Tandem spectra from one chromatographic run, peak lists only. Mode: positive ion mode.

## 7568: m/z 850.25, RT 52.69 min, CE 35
249.15 / 3; 250.96 / 4; 265.04 / 3; 267.11 / 18; 281.04 / 32; 297.03 / 4; 298.82 / 2; 325.08 / 7; 341.06 / 15; 355.04 / 100; 356.05 / 3; 370.89 / 26; 428.96 / 24; 444.29 / 2; 444.92 / 20; 502.76 / 25; 518.84 / 9; 576.60 / 13; 635.35 / 2; 798.19 / 2; 813.18 / 3; 813.79 / 6; 814.51 / 64; 815.64 / 6

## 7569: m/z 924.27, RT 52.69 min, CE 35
265.23 / 2; 267.03 / 11; 281.18 / 15; 298.77 / 4; 325.01 / 24; 327.23 / 4; 341.00 / 24; 354.96 / 37; 357.04 / 4; 363.26 / 2; 370.49 / 5; 371.11 / 20; 405.08 / 6; 428.99 / 100; 444.82 / 16; 481.41 / 4; 503.04 / 6; 518.96 / 6; 531.48 / 2; 576.77 / 6; 593.03 / 2; 615.54 / 6; 629.52 / 3; 647.27 / 6; 786.86 / 2; 886.13 / 2; 887.94 / 16; 888.71 / 47; 905.53 / 8

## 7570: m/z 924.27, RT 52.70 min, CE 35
267.10 / 13; 268.23 / 3; 269.11 / 4; 281.13 / 11; 325.00 / 16; 327.31 / 9; 341.03 / 45; 341.67 / 10; 342.30 / 6; 355.10 / 69; 355.99 / 16; 370.98 / 14; 414.84 / 5; 428.92 / 100; 429.88 / 21; 444.98 / 19; 503.06 / 13; 504.10 / 8; 517.73 / 3; 518.63 / 7; 519.84 / 4; 592.87 / 4; 599.57 / 3; 650.65 / 9; 672.47 / 3; 680.40 / 3; 712.46 / 3; 713.46 / 4; 779.91 / 6; 838.59 / 3; 839.52 / 3; 887.34 / 7; 888.40 / 66; 889.26 / 28; 890.06 / 6; 906.68 / 8

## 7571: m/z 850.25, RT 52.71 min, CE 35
250.21 / 4; 267.08 / 5; 267.93 / 7; 281.15 / 40; 282.13 / 9; 323.26 / 4; 326.24 / 16; 341.07 / 16; 354.98 / 61; 356.16 / 44; 371.04 / 19; 372.08 / 6; 429.09 / 9; 430.12 / 14; 444.88 / 25; 445.88 / 8; 502.43 / 8; 503.39 / 10; 504.14 / 8; 541.55 / 5; 547.57 / 4; 563.28 / 4; 573.71 / 6; 576.37 / 6; 577.23 / 17; 637.69 / 5; 661.35 / 7; 679.11 / 4; 755.80 / 4; 763.95 / 4; 798.35 / 7; 813.85 / 15; 814.92 / 90; 815.79 / 100; 832.44 / 14; 833.60 / 7

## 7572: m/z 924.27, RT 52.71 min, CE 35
267.15 / 10; 268.12 / 4; 281.10 / 24; 282.02 / 13; 297.78 / 4; 325.05 / 11; 326.05 / 21; 327.10 / 14; 341.10 / 30; 342.22 / 10; 342.88 / 4; 354.97 / 44; 356.05 / 37; 357.18 / 4; 360.88 / 6; 370.92 / 19; 371.96 / 12; 373.09 / 5; 428.90 / 76; 430.02 / 78; 431.09 / 23; 445.09 / 17; 445.97 / 15; 446.95 / 8; 502.84 / 11; 503.99 / 11; 519.14 / 7; 637.56 / 4; 650.65 / 4; 651.95 / 4; 667.28 / 8; 750.20 / 4; 769.10 / 6; 888.72 / 5; 889.48 / 100; 890.49 / 18

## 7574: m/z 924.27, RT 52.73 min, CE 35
267.17 / 8; 281.11 / 12; 325.10 / 13; 326.98 / 2; 341.03 / 28; 355.07 / 52; 358.47 / 2; 370.84 / 22; 429.03 / 100; 444.90 / 18; 502.90 / 7; 518.84 / 7; 576.75 / 2; 650.43 / 4; 887.87 / 14; 888.55 / 31

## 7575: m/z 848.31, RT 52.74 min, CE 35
249.16 / 7; 265.01 / 7; 266.99 / 32; 281.17 / 38; 285.20 / 4; 294.82 / 3; 322.06 / 3; 324.87 / 9; 341.16 / 20; 354.99 / 100; 370.94 / 16; 387.75 / 3; 414.96 / 3; 428.88 / 24; 445.00 / 25; 502.83 / 16; 517.52 / 6; 518.80 / 7; 521.85 / 3; 551.10 / 3; 562.84 / 5; 567.59 / 5; 576.75 / 7; 593.43 / 9; 641.40 / 3; 668.45 / 3; 677.25 / 3; 681.46 / 4; 684.48 / 4; 795.49 / 4; 807.64 / 7; 812.58 / 3; 813.63 / 10; 814.45 / 62; 815.28 / 3; 831.30 / 11

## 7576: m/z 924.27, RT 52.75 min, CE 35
267.10 / 6; 268.03 / 4; 281.12 / 21; 325.15 / 23; 341.07 / 39; 342.20 / 5; 355.07 / 71; 355.98 / 5; 370.83 / 28; 371.86 / 4; 383.15 / 2; 428.99 / 100; 430.00 / 15; 444.95 / 25; 445.83 / 3; 483.88 / 4; 497.24 / 2; 502.22 / 2; 503.06 / 6; 518.81 / 11; 519.95 / 2; 532.42 / 2; 576.64 / 7; 650.52 / 4; 873.62 / 3; 878.69 / 3; 887.14 / 4; 887.79 / 4; 888.43 / 53; 889.24 / 30

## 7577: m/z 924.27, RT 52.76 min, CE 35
267.18 / 6; 281.12 / 9; 281.99 / 5; 297.12 / 3; 325.02 / 8; 341.04 / 31; 342.15 / 22; 343.05 / 4; 354.94 / 42; 356.07 / 31; 358.39 / 3; 370.22 / 5; 371.33 / 27; 372.00 / 7; 372.99 / 3; 428.99 / 100; 429.96 / 54; 431.12 / 11; 444.95 / 22; 446.06 / 11; 504.91 / 4; 518.73 / 4; 520.12 / 3; 576.92 / 4; 577.93 / 3; 651.71 / 7; 669.12 / 3; 732.67 / 3; 780.81 / 4; 868.70 / 3; 873.62 / 3; 888.33 / 5; 889.43 / 90; 890.44 / 9; 907.35 / 5; 908.43 / 3

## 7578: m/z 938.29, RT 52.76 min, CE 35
265.22 / 3; 267.01 / 8; 281.14 / 17; 297.06 / 10; 325.10 / 28; 327.02 / 4; 340.98 / 60; 355.05 / 64; 358.35 / 6; 368.96 / 4; 370.87 / 55; 419.47 / 2; 428.97 / 100; 444.77 / 35; 503.06 / 6; 518.90 / 4; 572.29 / 3; 613.62 / 7; 830.79 / 3; 888.18 / 7; 888.89 / 4; 919.31 / 3; 937.92 / 3

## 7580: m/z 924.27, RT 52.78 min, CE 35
267.19 / 5; 281.08 / 17; 325.05 / 12; 341.04 / 21; 355.07 / 39; 370.40 / 3; 371.07 / 13; 429.02 / 100; 444.79 / 20; 502.82 / 9; 518.99 / 6; 576.39 / 2; 592.60 / 2; 650.47 / 5; 888.09 / 24; 888.72 / 23

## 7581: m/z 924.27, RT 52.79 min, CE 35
267.22 / 5; 281.09 / 13; 282.06 / 6; 297.04 / 5; 325.00 / 16; 326.03 / 4; 326.95 / 3; 341.12 / 24; 342.04 / 5; 355.12 / 64; 356.12 / 5; 358.54 / 3; 370.88 / 19; 372.17 / 3; 400.96 / 2; 429.04 / 100; 430.02 / 9; 444.86 / 25; 502.88 / 10; 505.20 / 3; 519.08 / 5; 576.58 / 2; 634.55 / 3; 639.85 / 2; 650.52 / 7; 669.53 / 2; 785.77 / 3; 864.62 / 3; 888.03 / 39; 888.67 / 47; 889.48 / 8; 907.21 / 6

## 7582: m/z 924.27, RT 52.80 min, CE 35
267.23 / 10; 281.25 / 10; 282.13 / 13; 321.58 / 8; 325.04 / 23; 325.99 / 14; 341.20 / 35; 342.14 / 23; 355.07 / 49; 356.21 / 21; 357.17 / 8; 358.17 / 11; 359.50 / 6; 371.06 / 33; 372.22 / 16; 373.20 / 12; 428.34 / 11; 428.96 / 100; 429.94 / 78; 431.10 / 17; 444.92 / 35; 445.87 / 12; 468.54 / 6; 502.92 / 6; 503.99 / 20; 519.10 / 7; 520.88 / 7; 549.28 / 7; 651.05 / 10; 654.96 / 6; 673.30 / 5; 880.34 / 5; 889.00 / 47; 889.62 / 82; 890.43 / 25; 907.63 / 7

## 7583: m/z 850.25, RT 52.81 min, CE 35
251.12 / 6; 267.04 / 14; 281.18 / 23; 325.20 / 4; 327.18 / 6; 341.17 / 22; 355.10 / 100; 370.94 / 17; 428.96 / 18; 444.49 / 15; 445.17 / 16; 463.43 / 3; 466.87 / 6; 502.76 / 9; 504.54 / 4; 519.18 / 6; 533.59 / 3; 576.35 / 15; 577.07 / 5; 591.55 / 3; 621.98 / 4; 635.59 / 4; 661.41 / 5; 675.51 / 3; 677.66 / 3; 706.50 / 4; 713.14 / 3; 784.79 / 3; 789.29 / 4; 798.75 / 5; 800.00 / 4; 803.77 / 5; 813.27 / 5; 814.35 / 54; 822.29 / 5; 831.70 / 13

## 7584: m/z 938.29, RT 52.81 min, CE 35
264.95 / 4; 267.09 / 11; 281.06 / 19; 324.94 / 20; 327.06 / 6; 341.08 / 47; 355.18 / 71; 358.48 / 5; 370.95 / 45; 415.01 / 5; 428.90 / 100; 444.85 / 33; 503.01 / 12; 518.64 / 6; 544.52 / 2; 888.32 / 16; 919.49 / 4

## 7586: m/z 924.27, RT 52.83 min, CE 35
267.09 / 9; 281.14 / 9; 325.00 / 12; 341.04 / 23; 355.01 / 46; 358.31 / 2; 370.91 / 22; 428.92 / 100; 444.79 / 19; 502.95 / 10; 518.49 / 4; 519.12 / 4; 576.63 / 3; 650.39 / 3; 887.68 / 9; 888.49 / 35

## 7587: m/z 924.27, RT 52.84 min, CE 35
266.98 / 7; 281.12 / 11; 296.99 / 4; 325.07 / 19; 341.02 / 14; 342.16 / 5; 355.11 / 62; 356.23 / 7; 358.98 / 4; 370.82 / 24; 415.14 / 4; 428.95 / 100; 430.19 / 29; 444.82 / 22; 446.15 / 4; 502.53 / 6; 503.29 / 5; 513.38 / 3; 519.03 / 13; 532.44 / 4; 536.09 / 3; 576.82 / 3; 701.55 / 2; 767.79 / 2; 801.51 / 3; 811.69 / 4; 838.45 / 4; 862.90 / 4; 874.68 / 3; 886.68 / 4; 887.77 / 5; 888.43 / 85; 889.64 / 10; 894.90 / 5; 906.31 / 6; 907.20 / 6

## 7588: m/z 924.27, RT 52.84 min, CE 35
267.18 / 9; 268.16 / 5; 281.24 / 7; 325.14 / 5; 326.09 / 7; 327.04 / 8; 341.08 / 32; 342.01 / 6; 343.07 / 8; 355.15 / 38; 356.19 / 18; 357.19 / 11; 358.87 / 6; 370.84 / 16; 371.84 / 15; 373.12 / 5; 428.99 / 83; 429.98 / 46; 430.87 / 31; 444.96 / 13; 447.06 / 9; 473.28 / 5; 502.70 / 7; 503.96 / 7; 576.72 / 5; 601.47 / 5; 642.68 / 5; 651.20 / 14; 661.05 / 6; 666.43 / 6; 783.65 / 4; 795.94 / 4; 850.91 / 5; 867.74 / 13; 889.50 / 100; 890.58 / 12

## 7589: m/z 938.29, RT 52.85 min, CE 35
265.31 / 4; 267.14 / 17; 281.12 / 19; 296.69 / 2; 325.14 / 23; 327.10 / 6; 341.06 / 65; 355.06 / 62; 358.52 / 5; 370.87 / 41; 429.03 / 100; 444.87 / 44; 502.94 / 17; 518.56 / 5; 562.29 / 2; 591.32 / 3; 593.07 / 3; 609.47 / 3; 642.63 / 2; 748.57 / 3; 764.20 / 2; 850.04 / 3; 888.18 / 16; 919.50 / 3

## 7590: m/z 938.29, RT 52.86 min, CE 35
267.12 / 13; 281.16 / 20; 296.94 / 3; 325.09 / 25; 326.18 / 5; 327.01 / 7; 341.01 / 61; 342.06 / 10; 355.10 / 58; 356.08 / 11; 358.54 / 5; 370.96 / 52; 372.02 / 10; 413.37 / 2; 428.92 / 100; 430.03 / 28; 444.94 / 30; 445.90 / 11; 502.38 / 5; 503.22 / 4; 518.82 / 6; 598.66 / 3; 666.28 / 2; 888.54 / 15; 889.58 / 7

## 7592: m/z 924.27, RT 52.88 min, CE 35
267.04 / 5; 281.13 / 12; 296.94 / 2; 325.14 / 16; 327.13 / 2; 341.08 / 25; 355.06 / 50; 358.65 / 2; 370.98 / 22; 415.04 / 2; 428.93 / 100; 444.94 / 17; 503.00 / 9; 518.98 / 5; 576.58 / 2; 649.83 / 3; 650.80 / 3; 887.41 / 4; 888.46 / 41

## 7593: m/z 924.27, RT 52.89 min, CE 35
267.07 / 7; 281.28 / 15; 285.25 / 8; 324.96 / 22; 326.12 / 5; 341.17 / 20; 355.02 / 49; 356.19 / 20; 370.91 / 7; 371.79 / 9; 416.20 / 4; 428.26 / 18; 428.92 / 100; 429.96 / 35; 444.91 / 30; 445.93 / 4; 492.76 / 5; 502.56 / 20; 503.29 / 4; 504.08 / 5; 519.19 / 4; 557.55 / 4; 577.08 / 4; 623.39 / 4; 644.02 / 4; 651.53 / 4; 666.50 / 4; 700.84 / 5; 709.42 / 5; 791.24 / 4; 835.39 / 4; 887.33 / 9; 888.36 / 69; 889.23 / 25; 889.92 / 12; 906.59 / 4

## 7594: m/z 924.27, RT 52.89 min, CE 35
266.94 / 8; 281.03 / 14; 282.30 / 4; 283.15 / 4; 324.99 / 7; 326.04 / 6; 327.13 / 5; 341.01 / 22; 342.07 / 10; 343.13 / 7; 355.07 / 38; 356.14 / 15; 357.17 / 3; 358.87 / 6; 371.02 / 18; 371.80 / 16; 373.12 / 2; 428.98 / 100; 430.02 / 48; 431.07 / 9; 444.94 / 6; 445.88 / 10; 446.85 / 3; 502.92 / 5; 519.28 / 8; 565.36 / 3; 668.05 / 3; 698.58 / 2; 741.41 / 3; 839.06 / 3; 841.55 / 6; 873.05 / 4; 888.86 / 23; 889.53 / 57; 890.69 / 13; 907.23 / 12

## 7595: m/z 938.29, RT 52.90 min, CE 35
267.02 / 13; 281.22 / 29; 298.96 / 2; 325.07 / 34; 340.98 / 54; 355.16 / 64; 358.65 / 4; 371.00 / 41; 414.95 / 2; 429.03 / 100; 444.41 / 16; 445.03 / 40; 502.91 / 8; 518.69 / 4; 667.22 / 3; 675.57 / 2; 879.25 / 2; 888.77 / 3; 901.69 / 3

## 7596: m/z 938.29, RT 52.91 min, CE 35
265.18 / 2; 267.12 / 5; 281.06 / 21; 297.18 / 4; 325.00 / 24; 326.09 / 6; 327.14 / 4; 341.12 / 40; 342.11 / 5; 355.05 / 57; 356.12 / 7; 370.89 / 35; 371.97 / 10; 428.93 / 100; 430.15 / 23; 444.95 / 28; 445.98 / 8; 502.93 / 14; 518.79 / 8; 650.46 / 3; 888.29 / 6; 889.12 / 7; 889.73 / 5

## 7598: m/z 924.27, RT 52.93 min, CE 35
267.11 / 10; 281.07 / 15; 296.84 / 2; 325.01 / 16; 327.14 / 3; 341.16 / 27; 355.05 / 49; 358.53 / 2; 370.92 / 25; 428.99 / 100; 444.95 / 19; 502.44 / 3; 503.06 / 8; 518.78 / 8; 576.44 / 2; 650.27 / 5; 887.79 / 10; 888.62 / 33

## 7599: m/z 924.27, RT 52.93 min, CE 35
265.15 / 3; 267.13 / 8; 281.15 / 14; 282.23 / 6; 295.09 / 3; 325.08 / 11; 326.30 / 3; 327.01 / 3; 341.01 / 22; 342.44 / 4; 355.08 / 53; 355.98 / 8; 358.08 / 3; 358.94 / 3; 369.07 / 3; 370.98 / 16; 371.62 / 5; 381.21 / 2; 394.39 / 4; 415.23 / 2; 429.02 / 100; 430.11 / 19; 444.87 / 29; 446.14 / 4; 502.83 / 5; 518.89 / 14; 576.49 / 3; 592.89 / 4; 650.57 / 9; 740.58 / 3; 839.90 / 4; 872.28 / 5; 875.65 / 5; 888.56 / 76; 889.58 / 33; 907.55 / 4

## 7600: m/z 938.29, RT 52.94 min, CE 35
267.12 / 18; 281.06 / 27; 295.25 / 3; 296.41 / 2; 325.04 / 32; 326.92 / 2; 341.06 / 46; 355.15 / 74; 358.65 / 4; 369.24 / 4; 370.96 / 49; 414.87 / 6; 428.85 / 100; 429.58 / 3; 444.88 / 33; 502.97 / 4; 518.91 / 14; 612.78 / 3; 650.43 / 2; 770.32 / 2; 888.14 / 6; 888.93 / 11; 891.24 / 2

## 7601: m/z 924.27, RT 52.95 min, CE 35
267.09 / 3; 267.98 / 6; 280.93 / 20; 282.09 / 11; 298.80 / 3; 325.04 / 22; 326.10 / 15; 327.19 / 8; 341.05 / 38; 341.97 / 9; 343.56 / 4; 355.13 / 37; 356.23 / 34; 359.49 / 4; 371.07 / 22; 371.95 / 9; 429.03 / 100; 430.05 / 60; 431.07 / 27; 445.01 / 29; 445.93 / 18; 503.06 / 25; 503.95 / 4; 519.95 / 15; 630.23 / 3; 650.85 / 5; 657.70 / 5; 667.60 / 3; 677.06 / 4; 752.40 / 6; 782.18 / 4; 840.67 / 6; 889.40 / 97; 890.61 / 41; 906.88 / 3; 907.83 / 4

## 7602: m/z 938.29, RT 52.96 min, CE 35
267.09 / 11; 281.19 / 18; 325.15 / 30; 326.02 / 6; 327.06 / 5; 341.11 / 53; 342.05 / 7; 355.08 / 65; 356.04 / 9; 358.38 / 3; 359.21 / 2; 370.93 / 38; 371.88 / 7; 428.98 / 100; 430.05 / 14; 444.86 / 30; 445.90 / 10; 502.93 / 7; 504.06 / 4; 518.21 / 4; 519.03 / 6; 888.52 / 8; 889.59 / 4

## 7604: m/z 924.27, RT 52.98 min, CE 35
267.17 / 4; 281.15 / 14; 325.07 / 13; 341.05 / 26; 355.07 / 51; 358.43 / 3; 370.90 / 19; 428.98 / 100; 444.81 / 21; 502.79 / 8; 518.71 / 7; 650.03 / 2; 650.78 / 4; 887.11 / 3; 888.34 / 33; 889.01 / 9

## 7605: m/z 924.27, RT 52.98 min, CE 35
267.02 / 10; 281.16 / 21; 296.62 / 5; 324.99 / 12; 341.14 / 22; 342.07 / 8; 355.10 / 51; 356.18 / 23; 359.23 / 3; 370.96 / 16; 388.86 / 5; 428.92 / 96; 430.01 / 12; 444.92 / 27; 445.83 / 8; 475.33 / 7; 502.91 / 12; 537.69 / 8; 630.44 / 4; 655.34 / 5; 681.63 / 5; 697.22 / 7; 701.52 / 7; 736.68 / 4; 780.17 / 11; 810.35 / 5; 822.46 / 3; 823.33 / 14; 825.98 / 5; 834.01 / 3; 873.02 / 8; 879.54 / 6; 888.56 / 100; 889.61 / 23; 906.55 / 15; 908.57 / 10

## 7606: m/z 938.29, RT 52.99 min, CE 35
267.08 / 14; 281.12 / 39; 295.10 / 2; 296.89 / 5; 298.50 / 2; 325.06 / 28; 326.99 / 4; 341.06 / 52; 355.04 / 97; 358.53 / 3; 370.96 / 59; 414.96 / 3; 428.97 / 100; 444.90 / 40; 502.97 / 13; 518.44 / 3; 681.74 / 3; 775.65 / 2; 884.34 / 3; 888.45 / 13; 919.13 / 6

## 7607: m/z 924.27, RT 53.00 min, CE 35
267.03 / 16; 268.85 / 4; 281.05 / 11; 282.16 / 6; 297.86 / 4; 325.10 / 8; 326.19 / 12; 327.13 / 11; 341.05 / 20; 341.95 / 9; 354.99 / 43; 356.07 / 42; 357.22 / 5; 370.93 / 17; 371.81 / 5; 428.98 / 86; 430.00 / 86; 431.08 / 5; 445.19 / 16; 445.82 / 10; 502.73 / 21; 503.88 / 9; 505.01 / 4; 519.61 / 9; 577.73 / 5; 632.64 / 7; 636.78 / 5; 651.70 / 7; 666.23 / 4; 847.49 / 7; 872.58 / 4; 885.34 / 6; 888.39 / 20; 889.52 / 100; 890.52 / 25; 907.58 / 8

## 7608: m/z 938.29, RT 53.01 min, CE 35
266.97 / 13; 268.13 / 7; 281.03 / 25; 282.15 / 3; 297.15 / 3; 324.94 / 26; 326.08 / 8; 327.09 / 7; 341.02 / 44; 342.00 / 8; 354.99 / 71; 356.14 / 17; 358.60 / 7; 370.89 / 40; 371.95 / 10; 382.05 / 3; 415.04 / 3; 416.13 / 4; 428.90 / 100; 429.89 / 30; 444.89 / 31; 446.07 / 8; 502.99 / 11; 518.87 / 6; 576.91 / 3; 619.62 / 2; 885.47 / 2; 888.54 / 10; 889.29 / 5; 889.97 / 4; 916.84 / 2; 920.87 / 5

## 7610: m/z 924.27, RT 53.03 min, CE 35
267.18 / 6; 281.13 / 14; 296.93 / 2; 325.08 / 8; 341.05 / 28; 355.06 / 49; 358.64 / 3; 370.99 / 22; 428.90 / 100; 444.91 / 17; 502.93 / 9; 518.82 / 7; 576.48 / 2; 650.15 / 5; 887.39 / 3; 888.51 / 45

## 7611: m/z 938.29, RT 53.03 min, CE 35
265.14 / 2; 267.02 / 20; 281.06 / 25; 325.09 / 27; 326.38 / 3; 327.20 / 3; 341.00 / 53; 354.96 / 75; 358.18 / 2; 358.88 / 4; 370.94 / 44; 414.91 / 2; 429.00 / 100; 444.89 / 34; 502.75 / 4; 518.84 / 5; 576.33 / 3; 650.85 / 4; 847.76 / 3; 888.28 / 13; 920.30 / 3

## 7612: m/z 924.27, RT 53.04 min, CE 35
265.17 / 2; 267.27 / 4; 281.13 / 11; 282.10 / 2; 297.06 / 3; 325.12 / 12; 341.01 / 19; 342.16 / 4; 355.02 / 43; 356.13 / 5; 358.47 / 5; 370.83 / 16; 415.11 / 3; 428.97 / 100; 430.09 / 12; 445.04 / 18; 462.68 / 3; 502.81 / 6; 518.54 / 7; 576.49 / 5; 577.14 / 2; 585.50 / 2; 650.32 / 3; 772.76 / 2; 775.90 / 3; 888.41 / 72; 889.44 / 11; 905.84 / 4; 906.52 / 2; 907.84 / 6

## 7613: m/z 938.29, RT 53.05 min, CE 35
267.05 / 6; 281.09 / 22; 282.17 / 2; 296.99 / 3; 325.13 / 21; 326.23 / 5; 327.06 / 6; 341.04 / 45; 342.06 / 5; 355.06 / 68; 356.11 / 7; 370.91 / 37; 371.93 / 5; 428.90 / 100; 430.09 / 19; 444.92 / 35; 446.02 / 8; 502.86 / 8; 503.78 / 4; 518.70 / 12; 650.56 / 2; 888.38 / 10; 889.21 / 3; 889.85 / 4

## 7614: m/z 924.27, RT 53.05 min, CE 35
267.33 / 25; 268.74 / 11; 282.02 / 8; 283.12 / 11; 314.02 / 6; 325.06 / 18; 340.99 / 45; 341.98 / 22; 343.03 / 13; 355.25 / 52; 356.16 / 35; 357.05 / 16; 371.09 / 45; 372.03 / 18; 373.01 / 10; 387.29 / 13; 428.91 / 74; 429.92 / 100; 431.02 / 47; 444.98 / 51; 445.99 / 16; 446.91 / 16; 502.60 / 13; 506.03 / 9; 518.77 / 13; 579.34 / 9; 631.45 / 10; 651.68 / 8; 707.48 / 11; 774.22 / 9; 846.43 / 9; 863.65 / 7; 879.14 / 7; 887.90 / 11; 889.28 / 75; 890.04 / 57

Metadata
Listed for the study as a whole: Physcomitrium patens, blank sample
MS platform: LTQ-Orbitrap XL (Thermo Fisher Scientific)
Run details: organism: Physcomitrium patens; treatment: control; strain: Gransden
Data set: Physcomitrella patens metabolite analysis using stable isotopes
